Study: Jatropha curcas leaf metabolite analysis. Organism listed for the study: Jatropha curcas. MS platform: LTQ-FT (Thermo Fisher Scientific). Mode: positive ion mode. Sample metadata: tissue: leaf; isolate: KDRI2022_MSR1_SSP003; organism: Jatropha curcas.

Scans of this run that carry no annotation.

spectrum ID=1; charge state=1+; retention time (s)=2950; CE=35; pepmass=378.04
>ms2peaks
309.96;100%

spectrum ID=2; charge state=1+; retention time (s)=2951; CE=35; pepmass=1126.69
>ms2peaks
995.77;2%
996.66;7%
997.62;5%
1039.70;4%
1040.68;3%
1066.78;18%
1067.70;100%
1068.62;81%
1097.62;4%
1098.67;4%
1107.64;26%
1108.65;23%

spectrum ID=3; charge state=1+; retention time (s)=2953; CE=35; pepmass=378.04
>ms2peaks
309.98;100%

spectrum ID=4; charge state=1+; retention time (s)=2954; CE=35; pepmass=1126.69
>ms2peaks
865.54;2%
995.91;2%
996.68;7%
997.61;4%
1039.67;3%
1040.62;3%
1066.74;16%
1067.66;100%
1068.62;76%
1097.62;4%
1098.76;3%
1107.64;25%
1108.65;22%

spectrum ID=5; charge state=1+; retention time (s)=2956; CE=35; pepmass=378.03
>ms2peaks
309.97;100%

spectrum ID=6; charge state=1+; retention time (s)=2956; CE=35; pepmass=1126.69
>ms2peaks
996.05;3%
996.77;6%
997.66;4%
1039.76;3%
1040.68;3%
1066.59;11%
1067.67;100%
1068.63;87%
1097.62;4%
1098.68;3%
1107.63;24%
1108.65;25%

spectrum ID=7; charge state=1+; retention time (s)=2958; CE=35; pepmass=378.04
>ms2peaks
309.97;100%

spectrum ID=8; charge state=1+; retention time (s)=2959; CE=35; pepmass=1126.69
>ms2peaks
996.64;5%
997.59;6%
1039.81;3%
1040.70;4%
1066.77;12%
1067.78;73%
1068.68;100%
1097.54;2%
1098.59;4%
1107.04;2%
1107.86;16%
1108.66;25%

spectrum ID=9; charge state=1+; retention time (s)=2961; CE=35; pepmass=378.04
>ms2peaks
309.96;100%

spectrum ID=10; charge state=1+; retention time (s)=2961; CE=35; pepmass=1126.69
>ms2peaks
865.55;2%
995.73;2%
996.63;7%
997.60;4%
1039.73;3%
1040.69;3%
1066.68;15%
1067.67;100%
1068.63;75%
1097.60;4%
1098.71;2%
1107.62;25%
1108.64;21%

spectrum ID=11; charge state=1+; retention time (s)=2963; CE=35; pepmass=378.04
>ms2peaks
309.97;100%

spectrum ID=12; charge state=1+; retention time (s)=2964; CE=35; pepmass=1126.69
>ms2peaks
865.53;2%
995.73;2%
996.58;7%
997.59;4%
1039.66;3%
1040.73;3%
1066.70;15%
1067.66;100%
1068.63;71%
1097.63;3%
1098.60;3%
1107.63;26%
1108.65;20%

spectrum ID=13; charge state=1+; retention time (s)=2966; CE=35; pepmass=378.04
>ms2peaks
309.98;100%

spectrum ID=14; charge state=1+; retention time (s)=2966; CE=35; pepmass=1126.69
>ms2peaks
865.57;2%
996.57;7%
997.60;6%
1039.63;3%
1040.60;4%
1067.53;100%
1068.61;92%
1097.72;3%
1098.74;4%
1107.66;22%
1108.66;25%

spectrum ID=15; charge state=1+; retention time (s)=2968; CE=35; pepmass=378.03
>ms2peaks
309.96;100%

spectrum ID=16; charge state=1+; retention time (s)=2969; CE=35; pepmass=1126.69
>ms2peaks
996.62;6%
997.61;7%
1039.78;3%
1040.66;3%
1066.87;15%
1067.77;97%
1068.66;100%
1097.64;3%
1098.61;4%
1107.66;19%
1108.62;32%

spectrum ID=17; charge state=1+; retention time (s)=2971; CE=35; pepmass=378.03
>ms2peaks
309.98;100%

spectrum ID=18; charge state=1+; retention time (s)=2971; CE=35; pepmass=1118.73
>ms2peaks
583.36;100%
725.00;54%
833.71;37%
916.55;24%
960.71;19%
982.33;46%
990.78;40%
992.37;40%
1033.27;18%
1050.33;37%
1060.56;23%
1074.55;25%
1086.51;56%
1090.79;26%
1091.76;12%
1100.05;53%
1110.12;96%

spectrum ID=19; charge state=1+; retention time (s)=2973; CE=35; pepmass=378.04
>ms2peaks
309.95;100%

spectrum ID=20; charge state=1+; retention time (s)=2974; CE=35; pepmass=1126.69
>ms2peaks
865.49;2%
995.77;2%
996.62;7%
997.67;6%
1039.75;4%
1040.68;3%
1066.56;11%
1067.64;91%
1068.61;100%
1097.56;3%
1098.72;4%
1107.64;21%
1108.67;28%

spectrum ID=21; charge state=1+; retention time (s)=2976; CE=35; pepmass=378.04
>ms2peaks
309.93;100%

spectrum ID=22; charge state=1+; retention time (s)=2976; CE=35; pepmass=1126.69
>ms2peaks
995.79;2%
996.65;7%
997.58;6%
1039.64;4%
1040.69;3%
1066.58;12%
1067.66;100%
1068.64;84%
1097.65;4%
1098.63;3%
1107.63;24%
1108.64;25%

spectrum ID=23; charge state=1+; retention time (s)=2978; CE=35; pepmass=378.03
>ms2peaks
309.93;100%

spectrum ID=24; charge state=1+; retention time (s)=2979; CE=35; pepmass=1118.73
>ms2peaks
448.56;67%
508.91;15%
562.47;49%
660.31;20%
787.67;40%
788.95;46%
809.46;39%
829.66;30%
845.92;16%
846.90;61%
875.12;19%
945.41;36%
992.09;67%
1009.04;100%
1060.42;58%
1068.89;93%
1081.01;45%
1091.51;75%
1092.50;54%
1100.52;23%
1118.91;32%

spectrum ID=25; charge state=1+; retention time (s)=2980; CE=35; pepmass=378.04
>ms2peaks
309.96;100%

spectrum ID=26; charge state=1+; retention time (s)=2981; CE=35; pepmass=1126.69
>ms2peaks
865.58;2%
996.61;6%
997.69;5%
1039.65;2%
1040.64;4%
1066.89;11%
1067.68;69%
1068.65;100%
1098.66;3%
1107.64;18%
1108.65;25%

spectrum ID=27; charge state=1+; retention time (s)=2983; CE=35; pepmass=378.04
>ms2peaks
309.94;100%

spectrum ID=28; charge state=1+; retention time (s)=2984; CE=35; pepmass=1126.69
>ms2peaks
865.53;2%
900.50;2%
995.80;2%
996.66;7%
997.70;5%
1039.65;4%
1040.63;3%
1066.90;18%
1067.68;100%
1068.65;88%
1097.59;4%
1098.75;3%
1107.64;27%
1108.66;25%

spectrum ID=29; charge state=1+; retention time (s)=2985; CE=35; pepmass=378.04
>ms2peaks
310.00;100%

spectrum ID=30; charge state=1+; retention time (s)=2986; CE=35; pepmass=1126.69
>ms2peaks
996.63;5%
997.62;6%
1039.77;3%
1040.70;4%
1066.86;12%
1067.67;64%
1068.62;100%
1098.67;4%
1107.59;15%
1108.67;28%

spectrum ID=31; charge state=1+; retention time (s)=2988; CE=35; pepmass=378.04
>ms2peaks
309.97;100%

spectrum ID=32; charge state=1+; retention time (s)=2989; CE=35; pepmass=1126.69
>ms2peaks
865.59;2%
995.79;2%
996.62;7%
997.58;6%
1039.65;3%
1040.60;4%
1067.11;38%
1067.74;89%
1068.63;100%
1097.64;3%
1098.63;4%
1107.66;27%
1108.67;28%

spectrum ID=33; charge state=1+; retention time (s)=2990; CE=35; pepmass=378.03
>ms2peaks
309.99;100%

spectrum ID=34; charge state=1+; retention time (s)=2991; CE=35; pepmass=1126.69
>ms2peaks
865.55;2%
996.61;6%
997.66;7%
1039.61;3%
1040.62;4%
1066.89;12%
1067.67;65%
1068.63;100%
1097.84;3%
1098.71;3%
1107.81;18%
1108.68;24%

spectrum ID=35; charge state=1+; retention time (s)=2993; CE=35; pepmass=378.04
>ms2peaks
309.97;100%

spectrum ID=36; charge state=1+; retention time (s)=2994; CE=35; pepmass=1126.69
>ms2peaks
996.63;5%
997.60;6%
1039.70;2%
1040.68;3%
1066.59;8%
1067.64;72%
1068.60;100%
1097.60;3%
1098.67;4%
1107.78;18%
1108.68;22%

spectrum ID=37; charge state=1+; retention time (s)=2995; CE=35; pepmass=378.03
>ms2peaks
309.98;100%

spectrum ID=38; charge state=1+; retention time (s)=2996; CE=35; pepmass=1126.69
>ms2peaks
865.55;2%
995.63;2%
996.63;7%
997.59;5%
1039.70;4%
1040.66;3%
1066.87;17%
1067.67;100%
1068.63;79%
1097.64;4%
1098.66;3%
1107.65;27%
1108.65;22%

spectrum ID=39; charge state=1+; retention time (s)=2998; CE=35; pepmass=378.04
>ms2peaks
309.95;100%

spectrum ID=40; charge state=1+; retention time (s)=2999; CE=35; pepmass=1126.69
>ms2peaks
865.51;2%
995.79;2%
996.65;7%
997.61;5%
1039.62;3%
1040.69;3%
1065.85;2%
1066.86;17%
1067.68;100%
1068.64;94%
1097.69;3%
1098.75;4%
1107.60;25%
1108.69;27%

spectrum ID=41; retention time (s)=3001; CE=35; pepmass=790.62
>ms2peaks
378.29;30%
379.36;36%
396.35;29%
448.11;27%
539.31;27%
583.44;43%
658.75;39%
659.72;63%
681.18;34%
699.47;28%
715.70;32%
716.79;44%
728.47;29%
730.87;33%
731.63;41%
747.31;21%
757.82;41%
763.49;39%
767.47;33%
772.08;100%
773.61;100%
781.02;22%

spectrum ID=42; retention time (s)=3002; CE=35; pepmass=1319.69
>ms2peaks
610.48;100%

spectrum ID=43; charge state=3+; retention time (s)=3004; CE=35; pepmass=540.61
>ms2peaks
409.35;11%
418.43;9%
435.09;23%
440.04;9%
462.94;10%
483.23;22%
483.99;24%
491.07;21%
497.62;22%
505.57;44%
506.23;23%
522.74;9%
523.53;16%
525.54;18%
529.20;12%
531.83;14%
582.91;9%
626.32;24%
645.43;13%
736.45;100%
784.43;9%
872.55;12%

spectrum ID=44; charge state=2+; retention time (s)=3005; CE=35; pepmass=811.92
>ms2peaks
666.28;13%
667.08;5%
680.35;51%
681.10;18%
723.08;17%
727.86;3%
728.60;4%
736.88;100%
737.56;37%
788.38;15%
789.05;11%
793.72;10%
794.55;3%
802.47;5%
995.48;4%
1065.52;4%
1066.52;8%
1164.55;8%
1165.56;19%
1166.54;7%
1222.59;8%
1223.60;3%

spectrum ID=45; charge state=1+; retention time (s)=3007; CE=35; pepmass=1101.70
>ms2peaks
339.23;6%
372.23;3%
391.29;4%
485.37;17%
486.37;8%
504.28;4%
514.35;3%
536.38;3%
598.44;2%
607.38;11%
632.29;4%
647.30;33%
665.30;100%
745.31;4%
875.14;2%
891.36;4%
892.46;7%
970.56;5%
988.52;3%
1043.44;18%
1083.65;33%

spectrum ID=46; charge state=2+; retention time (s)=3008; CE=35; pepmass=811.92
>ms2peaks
666.27;18%
667.03;12%
680.27;69%
680.92;36%
681.53;9%
722.61;6%
723.24;19%
736.79;100%
737.39;93%
738.02;23%
788.68;36%
789.46;12%
793.74;10%
794.54;10%
802.24;18%
1066.52;10%
1067.52;6%
1164.52;9%
1165.56;23%
1166.54;16%
1222.62;9%
1223.54;7%

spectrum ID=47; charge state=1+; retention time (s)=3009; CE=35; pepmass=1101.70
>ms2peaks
339.15;6%
357.09;2%
372.29;2%
391.32;3%
485.33;18%
486.24;8%
504.31;3%
514.27;3%
536.23;2%
598.49;2%
607.35;12%
619.31;3%
632.38;2%
647.28;28%
665.28;100%
891.42;7%
892.34;5%
970.49;4%
988.55;4%
1043.38;16%
1083.59;27%

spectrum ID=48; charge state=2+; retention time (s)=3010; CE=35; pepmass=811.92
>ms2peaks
666.29;10%
667.05;5%
680.35;39%
681.07;14%
722.89;10%
723.58;5%
728.21;5%
737.01;100%
738.00;7%
788.37;11%
789.08;9%
793.74;8%
794.59;3%
802.20;6%
995.53;3%
1065.48;3%
1066.52;5%
1164.53;6%
1165.55;14%
1166.55;6%
1222.61;6%
1223.60;2%

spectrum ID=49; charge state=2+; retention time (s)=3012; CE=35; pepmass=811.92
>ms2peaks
666.26;12%
666.99;13%
680.25;48%
680.99;45%
722.85;15%
723.62;12%
728.19;7%
736.75;94%
737.50;100%
788.39;16%
789.05;23%
793.81;11%
794.58;7%
802.26;11%
1065.47;6%
1066.49;9%
1067.47;6%
1164.52;11%
1165.52;23%
1166.51;14%
1222.62;8%
1223.58;6%

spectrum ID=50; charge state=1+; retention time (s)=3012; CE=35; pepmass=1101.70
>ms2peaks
339.25;5%
372.26;2%
391.23;3%
485.29;16%
486.27;8%
504.32;4%
514.33;3%
536.34;2%
598.36;3%
607.40;9%
632.38;3%
647.36;27%
665.39;100%
745.28;3%
834.40;2%
891.41;7%
892.36;5%
970.47;5%
988.39;3%
1043.41;20%
1073.55;2%
1083.62;27%

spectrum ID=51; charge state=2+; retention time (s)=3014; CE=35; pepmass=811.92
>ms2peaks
666.34;15%
667.12;6%
680.29;52%
681.03;25%
722.86;15%
723.59;8%
728.20;7%
736.81;100%
737.51;50%
788.38;16%
789.03;12%
793.75;12%
794.58;4%
802.36;9%
995.45;4%
1065.49;4%
1066.50;8%
1164.53;9%
1165.53;19%
1166.54;8%
1222.58;8%
1223.55;4%

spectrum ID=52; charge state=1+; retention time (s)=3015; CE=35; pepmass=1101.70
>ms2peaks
339.22;6%
391.32;3%
485.29;17%
486.37;7%
504.36;4%
514.32;3%
536.36;3%
598.40;3%
607.37;11%
632.41;3%
647.31;29%
665.29;100%
745.22;3%
834.31;4%
859.45;2%
875.23;4%
891.39;5%
892.42;7%
970.49;5%
988.37;4%
1043.43;18%
1083.53;29%

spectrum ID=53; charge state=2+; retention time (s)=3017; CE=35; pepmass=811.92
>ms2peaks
666.28;14%
667.02;7%
680.27;49%
681.03;24%
722.84;12%
723.57;8%
728.14;7%
736.83;100%
737.52;51%
788.61;25%
789.51;3%
793.70;11%
794.49;4%
802.19;10%
995.41;4%
1065.48;5%
1066.51;9%
1164.50;9%
1165.52;19%
1166.53;9%
1222.55;9%
1223.56;4%

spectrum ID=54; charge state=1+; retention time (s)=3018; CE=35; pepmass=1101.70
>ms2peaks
339.20;6%
391.23;4%
485.30;18%
486.31;7%
504.21;5%
536.31;2%
598.36;2%
607.36;9%
632.39;4%
647.32;28%
665.35;100%
745.26;3%
834.34;3%
891.38;6%
892.49;5%
970.42;5%
988.48;3%
1043.38;17%
1083.70;23%

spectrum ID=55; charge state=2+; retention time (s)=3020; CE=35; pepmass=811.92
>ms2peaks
666.25;9%
667.04;5%
680.27;35%
681.03;20%
722.80;8%
723.56;7%
728.09;5%
737.05;100%
738.01;10%
788.38;9%
789.05;11%
793.73;7%
794.56;4%
802.24;6%
995.46;3%
1065.46;3%
1066.47;6%
1164.49;5%
1165.52;13%
1166.59;7%
1222.53;5%
1223.59;4%

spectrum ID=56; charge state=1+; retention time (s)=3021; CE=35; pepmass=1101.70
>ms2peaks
339.19;6%
372.31;2%
391.34;4%
485.32;17%
486.24;8%
504.26;5%
514.34;3%
536.28;2%
598.24;3%
607.28;10%
632.32;4%
637.42;2%
647.26;28%
665.30;100%
745.31;3%
834.38;3%
891.39;5%
892.39;7%
970.53;4%
988.52;3%
1043.48;15%
1083.57;26%

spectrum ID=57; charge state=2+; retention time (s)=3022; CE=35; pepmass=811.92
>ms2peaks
666.63;17%
680.23;45%
680.98;43%
722.86;10%
723.55;16%
728.69;5%
736.77;72%
737.49;100%
788.69;31%
789.49;8%
793.73;8%
794.39;7%
802.37;11%
995.43;4%
1066.54;8%
1067.59;4%
1164.48;7%
1165.55;20%
1166.48;13%
1167.52;4%
1222.59;8%
1223.54;6%

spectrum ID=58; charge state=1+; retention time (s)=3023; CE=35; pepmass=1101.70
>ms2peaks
339.21;5%
372.12;2%
391.35;3%
485.32;15%
486.31;7%
504.28;4%
514.38;3%
598.39;3%
607.28;10%
632.40;4%
637.40;2%
647.39;26%
665.25;100%
745.30;4%
891.48;4%
892.43;5%
970.52;5%
988.44;4%
1043.51;16%
1073.46;3%
1083.63;31%

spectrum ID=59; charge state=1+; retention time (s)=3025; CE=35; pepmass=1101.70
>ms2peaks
339.21;5%
391.32;3%
485.32;16%
486.33;8%
504.32;4%
514.24;3%
536.37;2%
598.39;3%
607.29;10%
632.37;3%
637.38;2%
647.33;26%
665.30;100%
745.21;3%
859.39;3%
891.37;6%
892.44;6%
970.56;5%
988.59;3%
1043.48;18%
1073.46;3%
1083.65;28%

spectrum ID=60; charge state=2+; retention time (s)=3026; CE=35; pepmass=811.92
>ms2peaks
666.06;5%
666.67;12%
680.35;49%
681.07;20%
722.90;13%
723.58;7%
728.20;7%
736.86;100%
737.57;35%
788.38;15%
789.05;11%
793.37;4%
794.07;9%
802.15;7%
995.50;4%
1065.55;4%
1066.52;7%
1164.53;8%
1165.54;19%
1166.55;8%
1221.73;4%
1222.62;7%

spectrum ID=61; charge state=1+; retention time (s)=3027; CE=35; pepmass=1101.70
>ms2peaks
339.29;5%
372.25;2%
391.20;3%
485.32;18%
486.23;8%
504.24;5%
514.28;3%
536.23;2%
598.24;2%
607.36;11%
632.29;4%
647.37;29%
665.30;100%
745.34;5%
834.35;3%
891.35;4%
892.46;7%
970.42;5%
988.53;4%
1043.47;19%
1083.09;2%
1083.70;26%

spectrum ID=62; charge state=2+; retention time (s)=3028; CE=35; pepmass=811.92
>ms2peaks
666.26;9%
667.09;6%
680.27;32%
681.04;20%
722.78;8%
723.45;5%
728.14;5%
737.04;100%
738.01;11%
788.36;10%
789.12;10%
793.74;7%
794.49;4%
802.23;6%
1065.47;3%
1066.50;6%
1067.55;3%
1164.53;5%
1165.54;14%
1166.58;7%
1222.56;6%
1223.62;3%

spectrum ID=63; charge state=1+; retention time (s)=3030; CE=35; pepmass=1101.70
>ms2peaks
339.18;5%
372.26;2%
391.23;3%
485.29;17%
486.25;9%
504.32;4%
514.26;3%
536.27;2%
598.28;2%
607.37;13%
632.42;4%
647.34;30%
665.30;100%
745.28;3%
834.45;3%
891.35;8%
892.42;8%
970.44;4%
988.41;4%
1043.37;17%
1073.58;4%
1083.58;29%
